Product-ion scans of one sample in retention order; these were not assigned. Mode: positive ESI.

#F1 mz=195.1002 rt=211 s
mz,intensity
195.1013,100
189.9924,9
185.0866,25
183.0557,23
177.1250,20
177.0592,24
159.1266,15
153.0222,25
151.9666,27
151.0294,15
149.0910,15
149.0254,21
147.0469,23
137.0963,18
117.0914,24
108.0427,18
101.0952,21
100.0505,24
95.0887,26

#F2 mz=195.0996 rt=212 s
mz,intensity
195.1004,100
188.8568,8
186.9357,13
179.0167,10
178.0790,19
177.1570,12
177.0882,16
177.0326,18
171.0584,16
167.9371,15
167.1394,6
165.0922,19
165.0717,17
164.0593,5
163.0424,25
146.0097,13
136.0693,11
135.1156,29
124.9748,25
109.9562,14
108.9641,13
107.0818,16
101.0952,13
95.0460,13
93.0718,21
82.0696,19

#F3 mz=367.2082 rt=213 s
mz,intensity
367.2122,100
365.1911,20
365.1057,27
350.2355,16
330.1009,15
327.1673,16
309.1803,19
305.1418,16
291.1559,19
281.0872,16
275.1330,19
252.1304,22
251.1247,43
227.1229,16
219.0380,16
202.1161,18
195.1002,29
195.0400,17
171.1208,17
168.0788,14
167.0726,17
154.0938,15
134.0985,17
133.0806,14
109.0638,16
107.0839,16
99.0449,14
91.0556,16

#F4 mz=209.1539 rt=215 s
mz,intensity
209.1561,100
205.0406,43
192.1440,59
191.1489,48
191.1077,66
191.0653,63
179.0327,52
179.0008,48
169.1217,48
166.1309,37
166.0900,65
165.1292,54
163.1440,53
153.1015,60
151.1150,57
150.1366,52
150.0562,39
149.0952,57
145.0169,40
141.0678,58
133.1012,55
127.0726,58
123.0885,74
109.1032,35
107.0832,46
106.0394,63
105.0723,51
101.0273,77

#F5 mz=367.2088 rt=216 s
mz,intensity
367.2110,100
365.1996,19
357.1521,15
352.2213,11
349.2502,16
349.1239,12
345.1570,10
331.2576,13
309.1692,24
306.1183,11
291.1548,12
287.8634,12
273.0988,10
252.1208,12
251.1244,33
249.1059,12
247.1081,10
237.1540,10
229.0744,21
224.1367,13
223.0992,10
207.1066,11
196.1075,11
195.1017,24
181.1215,10
181.0439,13
137.0985,10
117.0354,13

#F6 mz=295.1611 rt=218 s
mz,intensity
295.1642,100
293.2097,27
282.1412,24
279.1371,46
275.1954,23
272.0845,30
258.1909,23
250.1014,27
237.0921,50
235.0462,26
219.0839,35
212.0855,25
211.0755,43
209.0882,34
209.0680,37
196.9826,25
194.1608,33
191.1036,28
190.0854,24
171.9800,23
151.0904,28
133.0675,24
127.1122,53
124.1095,23
109.1073,27
98.9756,30
93.0698,24
81.0713,23

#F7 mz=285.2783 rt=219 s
mz,intensity
283.1573,86
283.1272,83
279.0377,88
267.1230,64
267.0938,70
263.1738,100
243.2265,78
239.1573,76
239.0958,75
237.0988,76
211.1341,84
193.1593,62
189.1219,84
188.1226,64
187.1613,61
187.0471,74
185.1163,66
181.1616,82
171.1181,66
153.9778,70
153.0959,86
144.1109,72
143.0961,87
127.1487,76
122.1067,68
111.0450,75
109.1011,67
85.0626,83

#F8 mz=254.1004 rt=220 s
mz,intensity
254.0972,100
248.0746,42
248.0277,36
236.1631,32
235.1468,36
225.2243,34
223.1169,35
219.1703,51
219.1026,33
212.0306,35
195.1371,35
195.0971,57
194.0764,43
192.1163,33
175.1517,35
172.0974,57
171.0506,44
160.0482,36
159.1158,46
155.1072,69
151.0758,35
151.0171,34
149.1322,33
135.1109,38
97.9912,38
95.0848,32
87.0450,43
85.1047,40

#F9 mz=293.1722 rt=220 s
mz,intensity
293.1707,100
291.1935,26
277.9827,25
277.2308,23
257.1375,26
247.1737,36
237.0988,42
236.1081,26
233.1555,43
233.1270,29
231.0766,24
229.0773,26
208.8066,30
194.0528,34
189.0710,32
183.0986,25
181.0599,26
175.0780,28
172.1056,32
165.0720,31
145.1437,27
143.0723,28
136.9915,24
135.0786,26
133.0461,25
132.0596,23
101.0612,29
90.0624,31

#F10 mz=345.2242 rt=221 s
mz,intensity
345.2231,100
343.2080,19
331.2286,15
299.1257,23
293.2287,13
288.0962,15
287.1083,13
266.0843,12
250.1864,14
243.0963,13
237.1264,11
211.0793,13
205.1002,12
198.0751,14
197.1194,12
169.1268,14
167.0725,14
151.0806,12
145.0647,13
145.0160,12
142.1274,13
139.1113,12
135.1179,16
119.0831,14
119.0506,12
115.0545,13
113.0588,12
105.0692,15

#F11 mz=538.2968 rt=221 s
mz,intensity
538.3023,100
536.3065,59
535.2897,42
531.8154,49
527.2955,48
506.5995,37
498.4863,43
493.1323,37
349.1870,55
343.1483,38
320.1893,38
312.1113,36
311.1348,38
310.1138,37
267.1578,54
259.1163,36
257.1354,36
226.1053,40
225.1096,37
210.1186,36
199.1249,40
194.0860,42
188.1144,43
184.0764,36
177.1087,55
123.0818,39
102.0669,45
89.0639,39

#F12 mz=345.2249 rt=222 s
mz,intensity
345.2276,100
343.2104,47
326.2453,17
312.1477,17
309.2183,20
297.1657,26
286.1290,17
281.1121,20
257.1712,17
234.0568,18
225.1109,21
223.1734,17
193.1179,18
187.0308,18
179.0353,26
178.0922,18
177.1305,17
173.1231,26
172.9983,18
162.0589,18
160.1340,18
154.1283,16
138.0663,19
137.0683,19
125.0503,23
111.0450,16
97.1017,22
85.0277,18

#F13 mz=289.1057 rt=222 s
mz,intensity
289.1062,100
280.1646,23
280.1147,26
273.1914,23
271.0887,24
271.0526,24
270.2089,29
268.1671,32
261.0817,27
258.1061,29
257.8379,25
255.1676,24
253.1826,22
250.0921,35
245.1339,25
228.1035,22
223.8272,23
211.1515,30
199.1145,27
177.0882,36
151.1100,29
145.0551,26
131.1178,24
119.0506,28
115.0759,26
89.0615,25
85.1029,27
82.0300,28

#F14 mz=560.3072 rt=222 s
mz,intensity
560.3076,100
558.3220,35
557.8362,26
557.3141,20
549.3065,31
472.7704,21
364.7132,20
348.1625,22
343.0955,22
320.1858,26
301.1129,21
299.1292,21
298.6790,29
295.9709,20
293.1799,22
272.0945,22
250.0669,27
242.1519,31
232.1204,21
221.1419,30
186.9873,22
181.0546,21
165.0922,21
139.0561,24
137.0590,25
133.0864,35
97.0645,21
89.0634,20

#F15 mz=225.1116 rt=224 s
mz,intensity
225.1106,100
222.0700,26
213.0972,17
209.1522,28
209.1228,24
208.1436,22
207.1353,17
198.0975,17
196.1744,23
195.0649,22
194.0486,22
193.0986,18
190.0937,17
179.1071,20
176.0322,17
167.0777,19
155.1122,18
154.9364,16
149.1273,17
135.0804,19
127.0434,16
109.0264,18
101.9525,21
98.0679,17
97.9971,24
97.0645,16
93.0722,23
85.0644,16

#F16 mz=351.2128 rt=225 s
mz,intensity
351.2144,100
349.6962,13
349.1955,11
333.2003,12
333.1252,12
331.0731,13
311.2071,13
307.1871,12
304.1563,11
293.2446,10
293.1731,14
277.1050,12
274.1215,14
267.1166,10
260.1382,12
229.1015,12
211.1382,12
198.1227,10
193.0544,12
151.0992,18
147.0444,12
145.0480,14
137.1009,13
133.0874,13
127.1465,12
124.1162,11
121.0436,10
102.0950,10

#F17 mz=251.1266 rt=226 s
mz,intensity
251.1253,100
249.1405,11
249.1028,9
248.0027,7
247.0925,16
233.1848,9
230.0473,9
222.0967,10
220.0807,12
217.0623,14
217.0331,22
209.1515,12
191.1367,9
185.0190,13
181.0787,12
181.0118,13
175.1333,16
172.0974,10
159.1190,14
157.1017,9
133.1036,15
119.0854,11
117.0677,15
111.0764,8
109.1032,16
109.0617,12
107.0880,10
97.9912,13

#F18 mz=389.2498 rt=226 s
mz,intensity
389.2522,100
387.2335,58
380.1118,12
374.2000,10
370.2123,11
349.2838,10
336.0765,12
328.2446,16
294.0861,11
258.0742,12
241.0766,13
233.0300,10
230.1167,16
223.0606,11
213.0422,10
211.1660,11
203.1519,12
191.0076,12
183.1083,10
179.0859,10
169.1243,10
155.0726,10
134.0708,10
133.0920,13
102.0710,14
99.0469,10
95.0868,12
85.0699,12

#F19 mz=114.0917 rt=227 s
mz,intensity
114.0915,100
90.9475,10

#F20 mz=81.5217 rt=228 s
mz,intensity
79.0171,100

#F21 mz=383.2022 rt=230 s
mz,intensity
383.1999,85
381.1836,35
368.2143,35
365.2486,92
360.1262,42
322.2665,37
301.8930,38
292.1663,34
287.1656,38
287.0915,35
228.0915,38
222.0670,37
209.0853,36
205.0924,41
202.1069,32
194.9067,34
172.1339,37
164.0694,44
139.0350,37
127.1137,100
124.0431,38
123.0399,43
119.0858,34
110.0354,37
109.1011,44
101.0632,39
97.0625,34
91.0575,33

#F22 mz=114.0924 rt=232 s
mz,intensity
114.0916,100
95.0845,11

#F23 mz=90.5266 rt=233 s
mz,intensity
88.0244,81
79.5162,100
79.0207,86

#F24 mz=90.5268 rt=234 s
mz,intensity
88.0225,100
83.1211,17
81.5176,34
79.6563,10
79.5197,38
79.0188,32

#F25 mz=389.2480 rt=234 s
mz,intensity
389.2526,100
387.3315,6
387.2363,10
387.1496,8
372.1501,7
370.1331,7
370.0630,7
360.1828,7
355.0999,6
348.1254,6
344.1088,7
335.2350,6
309.0944,6
295.1130,7
265.0897,6
264.0694,10
253.1034,6
252.0798,8
233.0541,8
231.0744,7
224.0818,6
206.0694,7
181.0840,7
170.1288,8
151.0733,6
149.0229,12
137.0636,6
132.1053,8

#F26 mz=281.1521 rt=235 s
mz,intensity
281.1481,100
278.9082,24
265.2580,24
263.1660,46
263.1244,43
232.1234,29
231.0947,25
222.0581,26
211.0771,33
210.1445,28
199.0752,28
198.7948,25
193.0985,24
189.1287,24
185.1000,27
176.9744,26
171.1208,28
161.0966,29
157.0269,28
147.0834,28
146.1081,27
133.0660,70
129.0567,26
123.1237,26
121.1048,24
121.0305,30
109.0637,30
107.0500,30

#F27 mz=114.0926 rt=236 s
mz,intensity
114.0931,100
96.0779,8
90.9494,11

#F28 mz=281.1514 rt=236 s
mz,intensity
279.1572,52
263.2124,46
263.1318,46
260.1637,62
239.1071,53
235.1041,45
227.1017,53
223.1317,47
214.0908,53
213.1871,53
213.0963,51
208.0833,46
207.0865,58
202.1057,47
191.0761,45
186.1075,51
172.1208,46
167.0774,47
160.9245,57
150.0277,58
149.0236,100
136.1203,47
133.0598,44
132.0984,57
123.1215,61
121.0676,46
107.0502,52
98.9538,49

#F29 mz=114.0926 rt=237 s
mz,intensity
114.0925,100
97.0665,12
96.0838,14
95.0834,8

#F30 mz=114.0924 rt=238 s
mz,intensity
114.0929,100
97.0646,12
96.0806,24
94.0351,12
90.9988,7
86.0962,11

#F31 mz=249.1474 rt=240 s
mz,intensity
249.1496,100
247.0800,22
241.1136,23
239.1051,38
239.0313,41
232.1780,31
230.1167,31
225.0782,29
224.9649,33
223.0546,38
210.1071,31
206.1550,25
198.0612,15
193.0737,29
192.9826,31
191.1120,29
191.0696,25
187.0281,29
186.0588,38
165.1279,24
155.9998,42
153.0935,24
149.0885,11
136.0647,32
123.0355,20
122.0914,11
102.0930,32
81.0677,24

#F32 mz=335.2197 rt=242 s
mz,intensity
333.2472,73
333.2002,87
333.1657,100
319.1940,72
317.2117,68
313.1494,70
310.0578,70
303.1170,63
290.8595,87
278.1815,69
277.1840,70
274.1807,83
263.1576,60
254.0595,73
253.0971,82
245.0373,72
237.1111,97
237.0835,68
223.1015,79
211.0735,83
209.0939,90
190.0443,68
188.1444,95
181.0438,76
149.0181,62
143.0960,88
140.1436,60
89.0596,65

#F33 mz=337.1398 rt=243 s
mz,intensity
337.1428,100
335.2199,70
335.1880,46
324.2218,20
321.1442,26
319.2333,23
317.1800,21
316.0834,23
315.1369,22
308.0659,20
305.2391,23
303.0341,25
297.1520,27
288.1571,26
285.1447,24
284.1351,20
277.1434,20
263.1385,26
236.0502,24
231.1795,29
221.1526,21
219.0733,22
202.1104,23
187.0662,21
178.0631,22
166.0540,22
133.0989,20
121.1115,33

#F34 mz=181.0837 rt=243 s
mz,intensity
181.0858,100
178.0817,47
163.1363,38
163.0805,36
159.9778,50
157.9801,31
148.8192,8
140.0519,47
139.9272,34
139.1195,10
130.0366,6
125.9635,31
123.0797,48
121.1027,29
117.0678,26
97.9738,42
95.9747,47

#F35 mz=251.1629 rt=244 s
mz,intensity
251.1613,100
249.1438,11
235.1288,8
235.0952,7
233.1542,9
233.0878,11
229.1257,8
214.1027,14
211.0795,10
210.1130,12
209.0654,9
196.0130,6
193.1251,8
193.0628,9
191.1368,9
191.1021,10
191.0681,8
175.1128,11
163.1144,12
155.9776,8
153.0911,7
141.9878,5
132.0278,12
125.0971,8
109.0306,11
99.0430,7
95.0849,9
93.0699,10

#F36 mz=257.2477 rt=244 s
mz,intensity
257.2504,100
241.1693,17
240.2014,21
239.1624,20
239.0377,26
236.0900,18
228.0977,21
223.1320,20
221.1527,19
217.0302,17
216.2519,25
204.0768,33
197.0638,23
195.0651,20
186.0558,21
177.0579,18
176.0502,20
168.0519,26
147.0855,25
145.0577,20
137.0987,19
135.1157,21
131.0633,21
125.0949,24
121.1028,18
103.0777,28
101.0593,18
97.0666,20

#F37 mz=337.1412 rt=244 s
mz,intensity
337.1374,100
335.2681,37
335.2184,83
335.1821,64
335.1211,41
334.9479,32
321.1473,34
317.1589,32
317.1200,32
303.7372,33
279.0712,33
277.1516,30
266.1916,30
256.1618,34
249.0622,31
245.1621,44
244.1174,38
228.1398,35
223.1023,39
222.9806,39
220.1045,30
217.0420,34
196.2386,30
177.1121,30
165.0898,36
145.1032,37
127.0413,44
102.0911,32

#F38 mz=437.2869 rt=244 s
mz,intensity
437.2863,100
435.2694,22
435.2426,24
423.2058,10
420.2012,11
384.7423,12
311.6740,11
297.1249,10
289.0826,11
288.1201,13
281.0807,13
255.0938,10
251.1561,14
247.0833,10
246.0875,10
223.1320,9
221.8007,11
217.1005,10
202.1078,10
172.0949,15
167.0727,12
157.1168,10
151.1101,10
133.1036,13
133.0829,10
133.0486,10
125.0993,11
109.1012,10

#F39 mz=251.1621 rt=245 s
mz,intensity
251.1620,100
249.1877,4
245.9721,3
239.1330,5
238.0827,5
235.0435,4
233.1592,4
231.1373,5
209.1490,4
207.1068,4
201.1960,5
199.1512,5
197.1222,4
197.0805,4
195.1040,5
191.1396,4
183.1203,5
183.0827,5
181.0227,5
140.1273,4
137.0591,5
136.9311,3
123.1150,3
122.8593,4
121.1006,3
121.0634,5
119.0854,4
95.0519,5

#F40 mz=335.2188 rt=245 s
mz,intensity
335.2189,100
333.2124,13
333.1711,16
333.1095,16
317.1937,12
309.7117,12
306.1395,14
299.1560,14
295.6874,14
293.1998,17
278.0990,12
265.0726,13
239.0930,11
209.1229,11
193.1457,12
189.1084,13
186.0345,13
172.0819,13
167.0959,15
151.1004,12
149.1348,12
149.0328,14
143.1057,13
141.0891,12
124.1229,14
123.1216,17
114.0610,13
95.0868,12

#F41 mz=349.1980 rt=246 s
mz,intensity
349.1938,100
340.1489,14
333.3018,16
331.1313,16
330.1021,16
321.0939,16
317.1732,15
307.1212,17
303.1658,16
296.8577,20
291.1542,16
288.1539,16
264.1134,15
250.1615,17
249.0685,14
245.0439,17
223.0578,19
215.0579,17
198.0865,14
176.0818,18
171.1158,18
168.0532,15
147.0831,18
141.0914,16
137.0614,15
127.1108,14
111.0807,16
95.0868,15

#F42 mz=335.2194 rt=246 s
mz,intensity
335.2179,100
333.1907,10
333.1800,12
333.1086,19
332.8773,10
318.2232,8
317.2145,9
309.9672,8
307.1560,8
303.9868,9
279.1675,8
278.1764,17
277.1760,11
275.1200,15
271.1315,15
259.0782,8
239.0899,11
235.0770,10
232.0328,8
229.0174,8
227.9477,9
225.1768,9
191.1066,9
151.1053,9
139.0844,8
93.0738,9
86.0612,10
85.0278,8

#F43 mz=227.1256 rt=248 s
mz,intensity
227.1266,100
215.0841,9
211.1344,10
209.1538,19
209.1200,10
204.0695,8
199.0866,11
196.1015,7
194.0779,8
193.1208,12
184.1012,8
183.1876,9
167.0830,10
166.0592,10
163.9525,11
145.1031,9
143.0249,10
139.1172,8
137.0963,18
135.0880,12
126.1019,9
123.0841,9
107.0860,8
99.0430,9
97.0666,9
95.0887,10
91.0576,9
81.0356,9

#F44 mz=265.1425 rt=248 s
mz,intensity
265.1387,100
257.1044,18
242.0840,17
239.1452,16
235.1470,23
228.1788,20
227.1050,21
221.1557,18
217.1591,18
211.0679,21
209.8134,28
207.1382,21
207.0324,16
205.0848,22
203.0641,19
201.0380,20
193.0932,26
187.0772,20
183.1176,18
177.0671,22
167.1164,18
155.1048,16
151.0808,21
150.1342,20
125.0993,19
111.1184,24
109.0991,20
98.9836,16

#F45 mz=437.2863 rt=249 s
mz,intensity
437.2867,100
435.2720,25
435.2342,18
401.1228,13
397.1353,11
376.2422,11
357.1072,11
338.2011,11
336.2006,11
303.1242,11
293.1869,11
287.1019,11
284.1654,14
270.1829,13
269.1676,13
260.1993,12
254.0977,16
251.1560,12
249.8283,12
248.1343,11
225.0932,12
219.1028,14
164.1052,13
143.0938,12
133.0852,11
124.0764,12
107.0860,16
81.0696,11

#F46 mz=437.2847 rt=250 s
mz,intensity
437.2870,100
435.2668,24
435.2384,17
422.3471,10
378.1570,9
377.1346,10
374.2587,11
352.1504,9
351.1252,12
348.1069,10
333.1890,9
313.1988,11
302.1764,10
283.1841,14
283.0871,10
262.1267,10
253.0118,9
250.1518,12
245.1401,15
223.0921,17
222.1174,11
197.1473,10
182.1584,12
173.1082,12
172.1026,9
171.1052,11
168.0711,11
123.1259,13

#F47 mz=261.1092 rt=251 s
mz,intensity
261.1120,100
248.1151,26
237.9412,21
233.1389,22
228.1754,28
227.1620,23
225.1478,26
221.1671,27
221.1198,30
219.1171,21
218.1442,46
218.0766,23
207.1350,23
202.1017,23
197.1499,28
193.1564,23
189.1217,24
184.1032,33
178.9341,21
169.0853,29
169.0543,31
153.0884,22
151.0805,33
151.0561,46
143.9963,35
142.1226,23
116.0524,31
95.0866,28

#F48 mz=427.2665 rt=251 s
mz,intensity
427.2682,100
425.2471,19
409.2615,16
396.2319,17
396.1963,18
393.2892,16
387.2021,17
384.0984,16
382.2345,16
373.2820,19
371.1457,17
361.2057,19
356.1118,16
356.0480,16
351.0913,16
334.2273,20
330.1547,17
327.1166,17
320.1073,23
307.1485,20
251.1556,17
234.1539,18
225.1048,17
223.0871,18
221.1464,17
207.0950,20
139.0044,18
123.0927,17

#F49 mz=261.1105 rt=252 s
mz,intensity
261.1111,100
258.8091,7
245.1462,10
243.1582,10
225.1437,12
223.0337,9
222.0462,8
221.1465,7
211.1312,8
200.0918,13
197.1165,9
194.0555,13
184.1330,7
182.1341,14
180.0128,6
177.8985,8
175.0858,13
171.8627,5
171.0661,5
166.0616,7
161.0986,14
155.1418,14
149.1321,9
136.0948,10
123.1171,14
119.0723,9
113.0588,10
107.0880,8

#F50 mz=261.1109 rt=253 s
mz,intensity
261.1098,100
242.1738,11
233.1060,9
233.0210,10
228.1188,10
227.1410,7
225.1619,9
222.1443,11
203.1492,4
203.1067,7
203.0670,7
202.1756,9
201.0804,6
199.1680,9
171.1002,9
165.1255,5
163.8456,5
159.0790,8
155.1459,8
151.0930,7
148.0975,11
143.1120,9
143.0915,8
129.0727,8
127.0749,7
107.0737,18
102.0931,7
95.0868,8

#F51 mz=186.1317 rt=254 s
mz,intensity
186.1295,36
181.1243,19
169.1244,22
169.0856,29
165.1077,27
165.0847,30
164.1104,29
164.0680,60
163.9398,26
163.1146,100
146.9602,26
146.0554,21
145.1031,37
139.1149,24
133.0990,23
127.0955,40
127.0592,17
126.9696,23
125.0971,21
123.1150,17
122.0409,35
121.1037,33
111.0137,24
107.0840,20
101.9646,21
97.9972,21
97.0705,32
95.0874,35

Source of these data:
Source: Homo sapiens
Mass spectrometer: maXis
Preparation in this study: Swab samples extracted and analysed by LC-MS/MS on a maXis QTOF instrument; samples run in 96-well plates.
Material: skin of right hand
Title: Amazon skin and environmental samples
